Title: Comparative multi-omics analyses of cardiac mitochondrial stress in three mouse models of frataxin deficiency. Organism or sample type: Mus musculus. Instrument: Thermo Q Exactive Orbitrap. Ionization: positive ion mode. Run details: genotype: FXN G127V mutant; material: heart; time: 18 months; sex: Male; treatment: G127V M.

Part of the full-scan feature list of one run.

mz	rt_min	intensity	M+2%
588.110	9.91	1.2e5	-
87.055	9.91	1.1e5	-
521.253	9.91	5.5e4	-
266.154	9.91	4.5e4	-
563.232	9.93	2.2e5	-
787.925	9.93	2.1e5	-
984.529	9.93	1.8e5	-
578.417	9.93	1.4e5	-
263.124	9.93	1.3e5	-
852.959	9.95	2.5e5	-
132.446	9.95	2.5e5	-
230.045	9.95	2.1e5	-
722.391	9.95	5.0e4	-
929.985	9.97	1.3e5	-
732.878	9.99	1.9e5	-
127.087	9.99	9.0e4	-
806.898	9.99	5.6e4	-
984.030	10.01	3.1e5	-
863.948	10.01	1.6e5	-
395.219	10.01	1.6e5	-
798.413	10.03	1.5e5	-
389.346	10.03	1.5e5	-
130.087	10.03	1.1e5	-
134.077	10.05	3.1e5	-
144.066	10.05	1.3e5	-
492.235	10.05	1.2e5	-
147.077	10.05	9.8e4	-
809.407	10.07	3.2e5	-
547.253	10.07	2.7e5	-
169.079	10.07	1.4e5	-
245.136	10.07	1.4e5	-
199.181	10.07	1.4e5	-
544.259	10.07	5.5e4	-
127.032	10.09	2.6e5	-
102.066	10.09	1.9e5	-
667.341	10.09	1.2e5	-
128.143	10.09	9.4e4	-
190.130	10.11	3.3e5	-
132.110	10.11	2.2e5	-
623.304	10.11	2.1e5	-
168.077	10.11	1.3e5	-
184.090	10.13	3.2e5	-
128.046	10.13	1.8e5	-
231.094	10.13	1.3e5	-
190.050	10.13	1.0e5	-
417.201	10.13	9.3e4	-
154.005	10.13	8.9e4	-
374.163	10.13	7.5e4	-
85.028	10.13	4.3e4	-
112.051	10.15	2.8e5	-
645.286	10.15	1.9e5	-
188.102	10.15	1.7e5	-
776.354	10.15	1.6e5	-
201.117	10.15	1.5e5	-
262.143	10.15	1.5e5	-
115.095	10.15	7.9e4	-
325.154	10.15	7.6e4	-
132.093	10.17	2.1e5	-
514.218	10.17	1.6e5	-
272.018	10.17	1.1e5	-
590.253	10.17	1.1e5	-
91.052	10.17	1.1e5	-
307.110	10.17	1.0e5	-
354.285	10.17	9.2e4	-
268.072	10.17	9.0e4	-
304.175	10.17	7.3e4	-
109.076	10.17	7.1e4	-
399.113	10.17	7.1e4	-
86.071	10.17	6.8e4	-
186.034	10.17	6.7e4	-
420.152	10.17	5.8e4	-
309.116	10.17	3.4e4	-
211.097	10.17	2.6e4	-
114.062	10.19	3.1e5	-
176.041	10.19	1.7e5	-
459.184	10.19	1.3e5	-
405.129	10.19	9.6e4	-
166.055	10.19	8.6e4	-
185.165	10.19	8.5e4	-
72.081	10.19	7.4e4	-
321.129	10.19	6.9e4	-
177.124	10.19	5.9e4	-
481.167	10.21	3.0e5	-
125.107	10.21	1.3e5	-
164.030	10.21	1.0e5	-
139.123	10.21	9.5e4	-
229.050	10.21	7.3e4	-
199.039	10.21	6.2e4	-
479.150	10.21	6.1e4	-
277.162	10.21	5.7e4	-
536.166	10.21	5.2e4	-
224.088	10.21	5.2e4	-
105.042	10.23	2.5e5	-
213.072	10.23	2.2e5	-
457.169	10.23	1.5e5	-
268.052	10.23	1.5e5	-
287.146	10.23	1.4e5	-
200.041	10.23	1.4e5	-
180.087	10.23	1.2e5	-
140.011	10.23	1.1e5	-
126.103	10.23	1.1e5	-
309.069	10.23	9.1e4	-
291.022	10.23	8.8e4	-
203.114	10.23	7.0e4	-
244.061	10.23	6.8e4	-
182.081	10.23	6.7e4	-
140.082	10.23	6.6e4	-
263.061	10.23	6.5e4	-
155.093	10.23	5.9e4	-
185.022	10.23	5.8e4	-
261.093	10.23	5.6e4	-
100.039	10.23	5.0e4	-
234.077	10.25	2.3e5	-
157.074	10.25	1.7e5	-
275.085	10.25	1.6e5	-
230.027	10.25	1.1e5	-
203.223	10.25	1.0e5	-
153.033	10.25	9.3e4	-
320.065	10.25	7.6e4	-
166.098	10.25	6.6e4	-
279.039	10.25	6.6e4	-
97.076	10.25	6.3e4	-
207.081	10.25	4.2e4	-
227.070	10.25	4.0e4	-
172.097	10.25	3.8e4	-
163.050	10.25	3.8e4	-
110.071	10.27	2.9e5	-
169.986	10.27	2.1e5	-
227.125	10.27	9.0e4	-
160.108	10.27	6.6e4	-
227.061	10.27	6.5e4	-
173.021	10.27	6.2e4	-
348.070	10.27	6.1e4	-
92.017	10.27	6.1e4	-
184.046	10.27	5.9e4	-
168.066	10.27	5.3e4	-
111.092	10.27	5.2e4	-
150.058	10.27	5.0e4	-
164.092	10.27	5.0e4	-
157.134	10.27	5.0e4	-
513.126	10.27	4.9e4	-
142.061	10.27	4.1e4	-
164.136	10.27	4.1e4	-
227.223	10.27	3.9e4	-
240.109	10.27	3.9e4	-
172.170	10.27	3.7e4	-
178.123	10.27	3.5e4	-
146.165	10.29	3.3e5	-
204.123	10.29	2.3e5	-
229.155	10.29	1.6e5	-
337.100	10.29	1.0e5	-
158.165	10.29	9.5e4	-
252.144	10.29	8.2e4	-
124.024	10.29	7.2e4	-
153.077	10.29	6.2e4	-
117.066	10.29	6.0e4	-
169.097	10.29	5.8e4	-
117.102	10.29	5.0e4	-
235.042	10.31	2.9e5	-
413.998	10.31	2.7e5	-
485.071	10.31	2.4e5	-
465.099	10.31	2.4e5	-
162.076	10.31	1.8e5	-
189.124	10.31	1.4e5	-
735.101	10.31	1.1e5	-
273.018	10.31	9.8e4	-
195.123	10.31	8.1e4	-
525.045	10.31	7.4e4	-
249.110	10.31	7.2e4	-
127.050	10.31	6.9e4	-
185.056	10.31	6.7e4	-
103.087	10.31	6.7e4	-
245.080	10.31	6.4e4	-
152.082	10.31	6.3e4	-
167.082	10.31	6.3e4	-
213.160	10.31	6.2e4	-
507.121	10.31	6.1e4	-
239.139	10.31	5.6e4	-
112.087	10.31	5.4e4	-
140.071	10.31	5.4e4	-
308.091	10.31	3.9e4	-
327.008	10.31	3.6e4	-
329.005	10.31	3.5e4	-
94.053	10.31	3.3e4	-
204.087	10.31	2.9e4	-
180.102	10.31	2.9e4	-
282.118	10.33	2.4e5	-
610.086	10.33	1.7e5	-
264.108	10.33	1.4e5	-
775.074	10.33	1.3e5	-
648.063	10.33	1.3e5	-
158.081	10.33	1.1e5	-
387.036	10.33	9.5e4	-
715.128	10.33	6.6e4	-
251.185	10.33	6.3e4	-
358.197	10.33	6.1e4	-
168.123	10.33	5.1e4	-
118.065	10.33	4.9e4	-
400.029	10.33	4.9e4	-
152.057	10.33	3.9e4	-
246.181	10.35	1.8e5	-
144.102	10.35	9.1e4	-
199.119	10.35	8.7e4	-
144.982	10.35	8.1e4	-
230.186	10.35	7.4e4	-
165.113	10.35	6.7e4	-
184.097	10.35	5.7e4	-
684.203	10.35	5.5e4	-
219.098	10.37	2.1e5	-
318.129	10.37	1.4e5	-
259.092	10.37	1.2e5	-
139.087	10.37	1.2e5	-
182.093	10.37	1.1e5	-
322.107	10.37	1.1e5	-
186.185	10.37	7.7e4	-
215.158	10.37	7.2e4	-
185.092	10.37	7.1e4	-
758.221	10.37	6.9e4	-
84.081	10.37	6.5e4	-
241.228	10.37	6.0e4	-
342.140	10.37	4.6e4	-
330.010	10.39	3.1e5	-
252.108	10.39	2.7e5	-
697.102	10.39	2.1e5	-
189.031	10.39	1.7e5	-
769.122	10.39	1.7e5	-
398.021	10.39	1.7e5	-
166.086	10.39	1.4e5	-
176.092	10.39	1.3e5	-
895.134	10.39	1.2e5	-
279.093	10.39	1.1e5	-
894.137	10.39	9.7e4	-
225.196	10.39	5.8e4	-
218.102	10.39	5.5e4	-
349.118	10.41	2.3e5	-
229.118	10.41	1.1e5	-
120.056	10.41	1.1e5	-
171.138	10.41	1.0e5	-
80.049	10.41	1.0e5	-
884.624	10.41	8.7e4	-
99.055	10.41	8.2e4	-
705.616	10.41	5.7e4	-
167.055	10.43	2.1e5	-
314.033	10.43	1.9e5	-
171.095	10.43	1.6e5	-
630.074	10.43	1.5e5	-
144.048	10.43	1.4e5	-
130.086	10.43	1.3e5	-
170.092	10.43	1.2e5	-
128.107	10.43	1.2e5	-
270.010	10.43	1.1e5	-
345.078	10.43	5.8e4	-
880.104	10.43	4.8e4	-
111.055	10.45	3.1e5	-
768.123	10.45	2.7e5	-
151.097	10.45	1.6e5	-
152.071	10.47	1.8e5	-
190.119	10.47	1.7e5	-
139.050	10.47	1.6e5	-
128.013	10.47	1.6e5	-
505.058	10.47	1.4e5	-
122.083	10.47	8.0e4	-
287.049	10.49	1.8e5	-
810.133	10.49	1.4e5	-
645.104	10.49	1.4e5	-
239.081	10.49	7.7e4	-
225.123	10.49	7.6e4	-
119.060	10.49	7.2e4	-
893.137	10.51	3.1e5	-
447.347	10.51	2.6e5	-
395.074	10.51	1.7e5	-
116.143	10.51	1.3e5	-
380.112	10.51	7.1e4	-
85.052	10.51	5.7e4	-
71.902	10.51	5.3e4	-
85.793	10.51	5.0e4	-
593.416	10.51	4.5e4	-
149.038	10.53	3.1e5	-
80.964	10.53	2.8e5	-
168.048	10.53	2.2e5	-
126.043	10.53	2.0e5	-
260.136	10.53	1.4e5	-
255.028	10.53	6.9e4	-
74.023	10.53	5.8e4	-
114.070	10.55	2.6e5	-
126.059	10.55	2.4e5	-
126.054	10.55	2.4e5	-
126.051	10.55	1.8e5	-
144.046	10.55	1.6e5	-
394.080	10.55	5.8e4	-
138.066	10.57	2.1e5	-
793.204	10.57	1.3e5	-
273.018	10.57	5.6e4	-
126.055	10.59	2.6e5	-
139.050	10.59	1.6e5	-
174.128	10.59	1.6e5	-
240.054	10.59	6.6e4	-
130.057	10.61	2.8e5	-
899.162	10.61	2.7e5	-
147.055	10.61	2.5e5	-
543.175	10.61	2.3e5	-
960.671	10.61	1.6e5	-
310.038	10.61	1.5e5	-
153.066	10.61	1.5e5	-
76.039	10.61	1.4e5	-
122.096	10.61	1.3e5	-
229.067	10.61	1.3e5	-
959.671	10.61	1.3e5	-
267.076	10.61	1.2e5	-
310.114	10.61	1.1e5	-
342.140	10.61	1.1e5	-
129.102	10.61	1.0e5	-
131.163	10.61	8.9e4	-
536.166	10.61	4.5e4	-
202.123	10.63	2.9e5	-
137.071	10.63	2.2e5	-
229.228	10.63	1.6e5	-
668.190	10.63	1.4e5	-
87.044	10.63	1.3e5	-
166.052	10.63	1.2e5	-
274.092	10.63	1.2e5	-
112.039	10.63	1.2e5	-
918.218	10.63	9.5e4	-
574.095	10.63	9.5e4	-
179.064	10.65	1.2e5	-
116.143	10.65	9.7e4	-
169.097	10.65	7.7e4	-
245.107	10.65	7.5e4	-
86.060	10.67	2.1e5	-
139.018	10.67	1.5e5	-
199.181	10.67	1.4e5	-
190.050	10.67	1.1e5	-
139.087	10.67	9.1e4	-
304.176	10.67	8.2e4	-
164.071	10.67	7.8e4	-
136.022	10.67	7.7e4	-
194.118	10.69	2.3e5	-
204.123	10.69	1.8e5	-
114.071	10.69	1.2e5	-
228.232	10.69	1.2e5	-
794.131	10.69	1.1e5	-
230.140	10.69	1.1e5	-
311.134	10.69	9.4e4	-
158.081	10.69	9.1e4	-
100.051	10.69	7.7e4	-
213.160	10.69	7.5e4	-
140.082	10.69	7.4e4	-
105.074	10.69	6.4e4	-
154.050	10.69	6.0e4	-
106.086	10.69	6.0e4	-
98.060	10.69	5.3e4	-
815.186	10.69	4.7e4	-
154.134	10.71	2.7e5	-
544.104	10.71	1.6e5	-
215.223	10.71	1.0e5	-
208.075	10.71	1.0e5	-
180.045	10.71	8.5e4	-
435.053	10.71	8.5e4	-
294.060	10.71	8.5e4	-
218.102	10.71	8.0e4	-
84.081	10.71	7.2e4	-
259.191	10.71	5.2e4	-
419.075	10.71	4.5e4	-
195.032	10.73	1.5e5	-
114.071	10.73	1.3e5	-
508.105	10.73	1.0e5	-
258.076	10.73	9.6e4	-
419.088	10.73	8.8e4	-
223.058	10.73	8.7e4	-
358.197	10.73	8.5e4	-
252.144	10.73	8.1e4	-
170.058	10.73	7.8e4	-
144.077	10.73	7.3e4	-
184.097	10.73	7.1e4	-
171.138	10.73	7.1e4	-
633.119	10.73	6.5e4	-
304.150	10.73	5.7e4	-
124.024	10.73	5.4e4	-
166.098	10.73	5.4e4	-
116.107	10.73	4.8e4	-
86.071	10.73	4.6e4	-
154.005	10.73	4.2e4	-
331.129	10.73	3.5e4	-
914.147	10.75	2.7e5	-
203.114	10.75	1.1e5	-
201.054	10.75	1.1e5	-
185.165	10.75	8.4e4	-
160.133	10.75	8.4e4	-
382.172	10.75	8.3e4	-
132.072	10.75	8.0e4	-
73.900	10.75	6.9e4	-
331.111	10.75	6.5e4	-
182.081	10.75	6.3e4	-
333.086	10.75	6.2e4	-
199.039	10.75	5.9e4	-
186.088	10.75	5.7e4	-
138.091	10.75	4.8e4	-
274.112	10.75	4.0e4	-
358.164	10.77	1.6e5	-
337.197	10.77	1.1e5	-
